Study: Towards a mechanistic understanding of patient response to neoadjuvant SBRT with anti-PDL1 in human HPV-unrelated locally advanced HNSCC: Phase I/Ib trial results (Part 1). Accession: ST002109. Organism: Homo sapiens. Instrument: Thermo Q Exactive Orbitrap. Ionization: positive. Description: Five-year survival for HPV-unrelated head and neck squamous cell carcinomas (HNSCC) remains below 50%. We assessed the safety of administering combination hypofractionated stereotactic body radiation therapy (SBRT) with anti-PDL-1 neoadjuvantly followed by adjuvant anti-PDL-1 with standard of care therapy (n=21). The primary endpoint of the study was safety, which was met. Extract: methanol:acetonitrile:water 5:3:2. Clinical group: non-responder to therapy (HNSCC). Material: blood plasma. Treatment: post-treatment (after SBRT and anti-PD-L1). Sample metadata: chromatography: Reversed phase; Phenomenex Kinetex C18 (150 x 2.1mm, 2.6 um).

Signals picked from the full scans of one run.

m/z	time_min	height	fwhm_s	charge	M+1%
170.985	4.81	2.5e4	4	-	-
657.226	4.82	3.7e4	8	-	-
232.980	4.82	3.1e4	17	-	-
133.975	4.82	2.9e4	6	-	-
100.113	4.82	2.8e4	5	-	-
118.058	4.82	2.6e4	4	-	-
125.961	4.82	2.5e4	5	-	-
510.185	4.82	4.4e4	48	-	-
331.284	4.82	4.1e4	18	-	-
612.160	4.82	3.3e4	19	-	-
297.242	4.82	3.1e4	8	-	-
268.978	4.82	3.1e4	7	-	-
179.092	4.82	3.0e4	9	-	-
150.027	4.82	3.0e4	4	-	-
174.076	4.82	2.8e4	7	-	-
233.982	4.82	2.7e4	3	-	-
172.018	4.82	2.6e4	8	-	-
374.097	4.82	2.5e4	12	-	-
193.122	4.82	2.4e4	3	-	-
205.107	4.83	3.0e4	4	-	-
146.030	4.83	2.8e4	7	-	-
186.112	4.83	2.8e4	5	-	-
115.095	4.83	2.7e4	5	-	-
291.951	4.84	3.5e4	14	-	-
171.076	4.84	3.3e4	4	-	-
253.216	4.84	3.2e4	11	-	-
94.066	4.84	2.8e4	5	-	-
157.050	4.84	2.5e4	13	-	-
88.113	4.84	2.3e4	3	-	-
129.091	4.86	3.1e4	16	-	-
120.066	4.87	2.7e4	5	-	-
129.055	4.89	2.1e5	4	-	-
91.028	4.89	3.2e4	7	-	-
190.993	4.89	3.1e4	3	-	-
143.081	4.89	2.9e4	8	-	-
221.117	4.89	2.9e4	3	-	-
191.956	4.91	2.6e4	4	-	-
129.055	4.92	1.9e5	2	-	-
463.147	4.92	3.3e4	10	-	-
133.101	4.92	3.1e4	24	-	-
217.107	4.92	2.8e4	4	-	-
125.961	4.93	2.9e4	4	-	-
241.179	4.93	2.3e4	4	-	-
76.077	4.97	2.7e4	5	-	-
211.133	4.97	2.4e4	6	-	-
129.055	4.99	2.5e5	4	-	-
268.978	4.99	2.9e4	7	-	-
210.112	4.99	2.4e4	3	-	-
